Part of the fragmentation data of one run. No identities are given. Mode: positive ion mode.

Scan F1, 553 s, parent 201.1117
strong (>30%): 183.096 129.056
medium (5-30%): 111.098 169.022 147.068
weak (<5%): 173.172 155.061 171.146 157.059 186.178 145.151 165.163

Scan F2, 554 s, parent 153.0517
strong (>30%): 121.042 135.071 125.081
medium (5-30%): 107.118 111.058 109.070 138.975 136.101
weak (<5%): 82.994 123.091 122.135 57.085 126.129 108.088

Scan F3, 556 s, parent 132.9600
strong (>30%): 88.949
medium (5-30%): 100.987 105.077 87.104
weak (<5%): 115.043 88.034 89.992

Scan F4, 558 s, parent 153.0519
strong (>30%): 121.039 135.067 125.083
medium (5-30%): 111.151 107.132 109.078 139.069 83.041
weak (<5%): 136.134 123.071 116.974

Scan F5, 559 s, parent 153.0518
strong (>30%): 121.035 135.079 125.079
medium (5-30%): 111.147 93.071 139.145
weak (<5%): 136.152 137.163 79.046 123.098

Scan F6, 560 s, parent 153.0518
strong (>30%): 121.065 135.081 125.075
medium (5-30%): 111.150 107.103 109.119 93.109 139.156 136.167
weak (<5%): 83.116 123.076

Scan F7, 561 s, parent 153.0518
strong (>30%): 121.041 135.079 125.087
medium (5-30%): 107.067 93.103 109.108 139.070 123.139 136.163
weak (<5%): 83.080 69.101

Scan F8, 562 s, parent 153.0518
strong (>30%): 121.035 135.093 125.090
medium (5-30%): 111.053 109.046 139.118 83.044
weak (<5%): 136.052 123.048 79.070 110.071

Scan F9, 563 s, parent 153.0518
strong (>30%): 121.073 135.100 125.100
medium (5-30%): 111.151 93.118 139.090 136.180
weak (<5%): 123.047 110.070

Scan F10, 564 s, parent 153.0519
strong (>30%): 121.045 135.059 125.093
medium (5-30%): 107.132 93.089 139.052 109.147 136.086 81.089
weak (<5%): 123.150 110.036 129.995

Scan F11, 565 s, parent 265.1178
strong (>30%): 247.299
medium (5-30%): 147.131 219.163 136.122
weak (<5%): 237.051 220.125 223.107

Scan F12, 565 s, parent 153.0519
strong (>30%): 121.063 135.057 125.075
medium (5-30%): 111.103 139.127 136.120 110.080
weak (<5%): 123.089 83.061

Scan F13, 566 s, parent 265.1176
strong (>30%): 247.278
medium (5-30%): 147.162 219.173 136.156
weak (<5%): 223.107 220.170 237.089

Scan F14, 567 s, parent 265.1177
strong (>30%): 130.093 247.222
medium (5-30%): 129.163 147.116 219.123
weak (<5%): 136.134 84.116 223.079 237.027

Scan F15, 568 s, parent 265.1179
strong (>30%): 130.099 247.260
medium (5-30%): 147.134 219.138
weak (<5%): 237.065 223.056 136.137 220.151 84.113

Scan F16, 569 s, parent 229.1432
strong (>30%): 211.152 147.074 129.103
medium (5-30%): 193.174 111.088 197.058
weak (<5%): 83.117 141.106 201.096 101.138 183.085 186.202

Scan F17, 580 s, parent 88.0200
strong (>30%): 70.072
medium (5-30%): 60.081 55.040

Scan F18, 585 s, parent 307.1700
strong (>30%): 275.164 289.256
medium (5-30%): 263.206 248.146 247.178 261.161 274.226 163.178 271.280 279.324
weak (<5%): 277.125 290.320 287.232 239.302 243.133 249.195 215.165 177.214 262.218 235.223 251.194 223.073 194.989 237.224 293.103 165.198 205.148 159.209

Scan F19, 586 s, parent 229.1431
strong (>30%): 211.106 147.085 129.102
medium (5-30%): 193.152 197.079 111.084
weak (<5%): 83.113 183.075 141.099 185.073 101.137 201.205

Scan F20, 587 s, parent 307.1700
strong (>30%): 275.123 289.244
medium (5-30%): 263.141 248.188 247.221 261.231 163.140 257.202 287.133 279.234 288.251 251.176
weak (<5%): 277.185 271.144 237.202 293.044 275.929 215.258 151.174 219.211 177.218 185.113 147.143 223.224 235.164 290.213 245.174 229.254

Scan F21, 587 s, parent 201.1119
strong (>30%): 183.057 129.060
medium (5-30%): 111.089 169.046 147.059 173.066
weak (<5%): 170.995 155.120 101.085 165.128 153.142 157.071 184.055

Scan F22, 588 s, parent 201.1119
strong (>30%): 183.072 129.064
medium (5-30%): 111.074 169.013 147.091 173.092
weak (<5%): 157.049 155.046 170.985 101.067 165.144

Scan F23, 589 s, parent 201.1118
strong (>30%): 183.093 129.052
medium (5-30%): 111.086 169.036 147.040 173.056
weak (<5%): 101.124 157.024 155.040 165.079 170.992

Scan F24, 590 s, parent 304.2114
strong (>30%): 245.139 145.070 227.120 125.117
medium (5-30%): 143.134 103.093 144.140
weak (<5%): 286.192 204.084 161.046 272.197 271.189 260.142

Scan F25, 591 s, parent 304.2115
strong (>30%): 245.182 145.069 227.147 125.137
medium (5-30%): 143.164 103.082 144.115
weak (<5%): 286.204 204.204 272.157 161.166 260.187 271.223

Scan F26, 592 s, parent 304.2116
strong (>30%): 245.159 145.012 227.124 125.087
medium (5-30%): 143.100 103.058 144.092 286.151
weak (<5%): 272.161 258.110 204.116 260.121 285.188 161.099 271.249

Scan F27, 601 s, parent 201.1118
strong (>30%): 183.105 129.040
medium (5-30%): 111.066 173.042 169.018 159.095 155.134 147.033
weak (<5%): 101.036 157.092 170.944 183.981 165.091 145.107

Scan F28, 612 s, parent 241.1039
strong (>30%): 223.111 209.076 213.141 222.088 195.024
medium (5-30%): 180.140 197.007 132.098 194.055 131.100 226.221 181.142 205.208 199.044 179.044 185.178 155.123 225.117 211.019 171.153 193.093 224.139 196.109 198.124 227.172 157.144 177.180 152.045

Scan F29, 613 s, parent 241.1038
strong (>30%): 180.054 222.093 223.092 194.073 181.061 209.106 179.058 195.043
medium (5-30%): 197.032 213.042 193.057 226.140 199.168 185.033 221.113 225.168 132.172 211.076 205.243
weak (<5%): 198.123 183.104 151.993 223.882 155.164 212.095 227.111 208.191 177.213

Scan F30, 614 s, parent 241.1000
strong (>30%): 180.072 222.103 194.084 223.087 181.072 179.090
medium (5-30%): 195.071 197.036 193.083 209.175 221.241
weak (<5%): 213.025 131.171 132.150 225.174

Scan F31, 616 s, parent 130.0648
strong (>30%): 84.069 74.050 87.051 112.152
medium (5-30%): 99.138 86.086 100.061
weak (<5%): 107.030 101.105 109.124 97.099

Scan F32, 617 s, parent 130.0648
strong (>30%): 87.064 112.083
medium (5-30%): 86.046 88.118 101.088 99.126 110.141
weak (<5%): 56.065 95.129

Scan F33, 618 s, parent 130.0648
strong (>30%): 84.076 86.981
medium (5-30%): 112.138 113.144 103.133 86.040 98.050 85.062
weak (<5%): 57.009 97.078

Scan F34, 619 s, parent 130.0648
strong (>30%): 74.063 87.027
medium (5-30%): 113.139 85.060 86.052 101.060 99.122 121.070
weak (<5%): 95.127 55.959

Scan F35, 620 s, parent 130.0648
strong (>30%): 84.071 87.006 74.096
medium (5-30%): 112.066 113.076 85.122 86.086 101.010 99.054
weak (<5%): 103.088 100.129 89.013

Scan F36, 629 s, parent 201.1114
strong (>30%): 183.112 129.082
medium (5-30%): 111.089 147.056 169.042
weak (<5%): 173.160 159.174 145.064 155.182 165.182 157.160

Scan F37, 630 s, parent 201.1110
strong (>30%): 183.093 129.084
medium (5-30%): 111.110 173.110 169.038
weak (<5%): 147.103 145.092 159.107 155.094 174.169 186.137

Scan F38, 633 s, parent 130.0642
strong (>30%): 84.088
medium (5-30%): 112.137 102.099 98.089 85.100 70.090 86.083
weak (<5%): 109.129 110.125 102.971

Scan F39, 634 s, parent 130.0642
strong (>30%): 84.020 87.059 102.086
medium (5-30%): 112.113 88.112 74.093 98.118 86.076 84.981
weak (<5%): 101.140 103.063 75.009

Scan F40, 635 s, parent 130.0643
strong (>30%): 84.062 86.968
medium (5-30%): 98.086 86.108 103.119
weak (<5%): 99.121 83.102 100.080

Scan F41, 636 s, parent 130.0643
strong (>30%): 84.088 87.049
medium (5-30%): 74.052 99.064
weak (<5%): 57.020 97.038

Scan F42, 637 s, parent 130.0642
strong (>30%): 84.070 87.034
medium (5-30%): 102.076 112.097 86.072 85.032 98.102 88.058 74.067
weak (<5%): 60.091 98.954 71.086 111.046

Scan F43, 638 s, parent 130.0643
strong (>30%): 84.065 87.106
medium (5-30%): 74.056 112.121 113.147 85.023 91.120 99.075
weak (<5%): 115.004 103.017 57.077

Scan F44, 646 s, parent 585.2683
strong (>30%): 299.675 568.983 286.046 568.056 287.884
medium (5-30%): 550.575 282.887 268.076 524.470 456.551 298.079 462.542
weak (<5%): 532.497 551.561 508.529 490.509 549.925 272.305 285.187 525.554 240.294 512.443 412.720 432.702 302.756 448.776 431.846 397.764

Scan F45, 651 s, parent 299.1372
strong (>30%): 271.209
medium (5-30%): 284.216 254.213 240.205 282.223 239.212 257.216 255.239 226.187 272.200 281.229 238.195 256.242 253.184
weak (<5%): 211.159 198.140 212.153 225.161 227.202 269.238 283.236 285.184 241.182

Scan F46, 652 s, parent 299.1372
strong (>30%): 271.223
medium (5-30%): 284.189 240.193 254.190 282.217 239.182 257.196 255.215 226.164 272.236 281.214 256.194 238.180 212.135 225.135 198.132 211.140 227.163 253.200
weak (<5%): 269.164 285.202 241.179 283.222 267.180 214.180 236.172

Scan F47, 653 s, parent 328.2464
strong (>30%): 269.237
medium (5-30%): 167.166 149.123
weak (<5%): 185.219 310.298 283.173

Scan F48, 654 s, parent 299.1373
strong (>30%): 271.245
medium (5-30%): 284.235 240.235 239.220 255.240 257.233 282.245 226.180 254.223 272.245 281.238 212.203 238.229 256.254 227.199 225.189 198.137 253.240 211.178
weak (<5%): 269.226 283.206 285.258 241.263 197.146 258.249

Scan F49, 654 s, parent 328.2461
strong (>30%): 269.222
medium (5-30%): 167.163 149.157
weak (<5%): 310.353 283.246 185.157 285.202

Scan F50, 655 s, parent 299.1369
strong (>30%): 271.200
medium (5-30%): 240.187 284.229 255.221 257.202 239.207 282.199 254.210 226.152 272.219 281.255 256.195 212.156 253.240 211.143 238.196 225.149 227.162 198.128
weak (<5%): 269.158 241.195 285.186 283.257 120.137 258.322 270.319 267.244 197.196

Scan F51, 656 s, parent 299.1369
strong (>30%): 271.203
medium (5-30%): 240.175 284.159 255.191 257.174 239.145 226.123 254.167 282.163 281.244 272.171 212.174 225.148 256.207 253.180 227.152 198.128 269.166 238.151 211.111
weak (<5%): 267.172 241.173 285.134 283.164 270.269 210.127 197.146 258.194

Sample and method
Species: Homo sapiens
Mass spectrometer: LTQ Orbitrap Velos (Thermo Scientific)
Study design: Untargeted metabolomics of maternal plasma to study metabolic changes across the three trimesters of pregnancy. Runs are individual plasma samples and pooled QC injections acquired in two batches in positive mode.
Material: maternal plasma
Project: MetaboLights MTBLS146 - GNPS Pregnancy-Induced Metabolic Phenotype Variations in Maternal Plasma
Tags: Homo sapiens
